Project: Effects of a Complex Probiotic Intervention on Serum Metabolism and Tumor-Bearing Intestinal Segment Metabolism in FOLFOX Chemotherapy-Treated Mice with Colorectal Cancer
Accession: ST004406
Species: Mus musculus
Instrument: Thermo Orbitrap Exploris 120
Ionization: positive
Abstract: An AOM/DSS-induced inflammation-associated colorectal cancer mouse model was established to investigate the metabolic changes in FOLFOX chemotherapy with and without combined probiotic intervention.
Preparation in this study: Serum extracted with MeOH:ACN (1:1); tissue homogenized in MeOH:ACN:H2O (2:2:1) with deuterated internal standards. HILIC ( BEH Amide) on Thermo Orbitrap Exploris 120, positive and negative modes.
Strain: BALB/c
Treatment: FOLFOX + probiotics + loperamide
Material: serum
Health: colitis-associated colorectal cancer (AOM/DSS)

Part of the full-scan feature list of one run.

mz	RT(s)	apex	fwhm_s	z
74.097	6	1.7e7	3	-
74.097	14	2.0e7	13	-
255.066	14	1.6e7	3	1
285.076	14	1.0e7	3	1
243.102	14	5.4e6	2	-
663.454	15	4.0e7	4	1
680.481	15	3.2e7	2	1
628.195	15	1.8e7	2	1
134.060	15	1.8e7	3	1
736.544	15	1.5e7	3	1
708.512	15	1.1e7	2	1
536.166	15	1.0e7	3	1
638.338	15	7.6e6	2	-
610.185	15	6.9e6	3	1
371.101	15	5.4e6	2	-
576.466	15	5.2e6	3	-
590.482	15	4.9e6	2	-
621.311	15	4.8e6	2	-
684.204	15	3.7e6	3	1
429.373	16	7.3e7	3	-
369.352	16	6.3e7	2	1
430.379	16	6.2e7	3	1
636.557	16	3.4e7	3	1
446.399	16	2.7e7	3	-
660.556	16	2.3e7	3	1
445.368	16	2.3e7	3	1
638.572	16	2.3e7	3	1
658.541	16	2.2e7	3	1
634.541	16	2.2e7	3	1
610.541	16	2.1e7	3	1
896.770	16	2.0e7	3	1
898.785	16	1.8e7	3	1
872.770	16	1.3e7	3	1
612.557	16	1.3e7	3	1
920.770	16	1.2e7	3	1
922.785	16	1.2e7	3	1
684.556	16	1.2e7	3	1
662.572	16	1.1e7	3	1
874.785	16	9.4e6	3	1
682.541	16	8.1e6	3	1
686.571	16	7.9e6	3	1
894.755	16	7.8e6	3	1
946.786	16	7.7e6	3	1
870.755	16	7.1e6	3	1
944.771	16	6.4e6	3	1
339.289	16	5.7e6	3	-
690.620	16	5.3e6	2	-
948.800	16	4.7e6	3	1
632.525	16	4.6e6	3	-
656.526	16	4.4e6	3	-
604.461	16	4.3e6	3	-
918.755	16	4.1e6	3	1
383.331	16	3.8e6	2	-
338.342	17	2.6e8	4	-
538.520	17	3.5e7	3	-
354.337	17	3.5e7	2	-
352.321	17	2.7e7	2	-
282.279	17	1.2e7	3	-
226.180	17	4.8e6	4	-
415.212	17	3.5e8	3	1
460.270	17	1.2e8	3	-
432.238	17	9.5e7	3	1
453.168	17	1.4e7	3	-
280.264	17	9.1e6	3	-
620.493	17	8.3e6	2	-
397.201	17	5.0e6	2	-
228.196	18	9.3e6	5	-
282.227	18	7.4e6	3	-
758.570	19	1.6e9	3	1
782.569	19	4.9e8	2	1
784.584	19	3.2e8	2	1
810.600	19	2.8e8	3	1
806.569	19	2.5e8	2	1
808.583	19	1.1e8	3	1
834.600	19	8.3e7	2	1
772.585	19	5.7e7	3	1
832.584	19	2.5e7	3	1
756.553	19	1.9e7	2	1
796.585	19	1.5e7	2	1
768.590	19	1.5e7	2	1
766.574	19	1.4e7	2	1
87.177	19	1.3e7	2	-
794.606	19	1.1e7	2	1
792.590	19	7.3e6	2	1
732.553	19	7.2e6	3	1
744.554	19	7.0e6	3	1
90.179	19	6.7e6	3	-
748.529	19	6.4e6	4	1
820.585	19	6.2e6	2	1
830.568	19	6.2e6	3	1
87.288	19	6.2e6	2	-
89.731	19	5.8e6	2	-
318.300	19	5.6e6	2	-
770.566	19	5.1e6	3	1
790.574	19	4.6e6	2	1
818.605	19	4.5e6	2	1
742.575	19	4.2e6	3	1
820.629	19	3.9e6	3	1
786.601	19	9.1e8	3	1
734.570	19	4.5e7	3	1
800.616	19	3.4e7	3	1
780.552	19	2.9e7	5	1
87.512	19	2.1e7	3	-
796.526	19	1.2e7	5	1
84.621	19	8.1e6	3	-
746.606	19	7.6e6	3	1
744.591	19	7.0e6	3	1
778.574	19	6.2e6	3	1
824.615	19	6.0e6	3	1
804.552	19	6.0e6	5	1
746.568	19	5.8e6	3	1
752.559	19	5.8e6	3	1
796.622	19	5.7e6	3	1
776.559	19	5.5e6	3	1
184.073	19	4.9e6	3	-
824.557	20	1.2e7	5	1
807.637	20	6.5e6	3	1
798.538	20	6.1e6	4	1
805.625	20	4.5e6	3	-
703.575	21	4.2e7	3	1
813.684	21	2.5e7	3	1
811.668	21	1.3e7	4	1
701.559	21	5.6e6	3	-
731.609	21	3.9e6	3	-
237.170	23	5.9e6	5	1
171.092	23	4.2e7	4	1
203.081	23	1.3e7	3	1
184.060	23	6.2e6	3	-
130.065	23	5.2e6	3	-
191.082	23	5.0e6	3	1
169.076	24	1.1e8	3	1
223.154	24	1.6e7	3	1
341.209	24	7.8e6	2	1
255.065	24	6.6e6	3	-
357.183	24	4.4e6	2	-
173.071	25	1.5e8	3	1
319.227	25	4.2e7	3	1
175.087	25	2.4e7	3	1
301.216	25	2.0e7	3	1
74.096	25	1.6e7	7	-
343.226	25	4.6e6	3	-
174.079	25	4.6e6	3	-
158.060	25	4.1e6	5	1
327.232	25	4.1e6	3	1
189.149	25	4.1e6	3	-
317.211	25	3.9e6	3	-
187.144	25	3.7e6	4	-
267.180	25	3.7e6	3	-
303.232	25	3.7e7	3	1
302.305	25	1.4e7	2	-
209.138	25	1.2e7	3	1
505.306	25	4.8e6	3	1
274.274	26	3.3e8	3	1
318.300	26	1.9e8	2	1
288.290	26	6.1e6	2	-
362.327	27	4.6e7	3	1
74.096	27	2.0e7	9	-
89.071	27	9.9e6	3	-
402.249	27	7.0e6	3	1
354.264	27	6.4e6	3	-
246.243	27	6.1e6	2	-
195.123	27	3.5e7	3	1
700.572	27	2.8e7	3	-
703.575	27	2.3e7	9	1
811.669	27	8.2e6	7	1
406.353	27	7.4e6	2	-
217.105	27	6.9e6	3	-
123.055	28	7.9e7	3	1
127.080	28	3.6e7	3	1
151.097	28	6.9e6	3	-
253.143	28	5.5e6	3	1
813.684	29	1.7e7	8	1
218.211	29	4.2e6	3	-
282.279	29	3.6e7	3	1
300.290	29	3.3e7	3	1
344.228	31	3.9e6	4	1
87.401	31	6.8e6	7	-
388.254	31	5.8e6	4	1
432.280	32	5.1e6	4	1
716.566	32	3.9e6	3	1
846.637	33	3.0e7	3	1
876.684	33	9.5e6	3	1
874.668	33	8.0e6	3	1
878.699	33	6.8e6	3	1
872.653	33	4.8e6	3	1
902.699	33	4.7e6	3	1
804.629	33	4.5e6	3	1
145.097	33	4.2e6	3	-
818.605	33	4.8e7	3	1
848.653	33	3.7e7	3	1
820.621	33	3.3e7	3	1
824.653	33	2.5e7	3	1
822.637	33	2.4e7	3	1
854.569	33	1.5e7	3	1
862.629	33	1.2e7	3	1
852.685	33	9.9e6	3	1
816.590	33	8.2e6	3	1
791.618	33	7.7e6	3	-
866.661	33	4.7e6	3	1
476.306	33	3.8e6	3	1
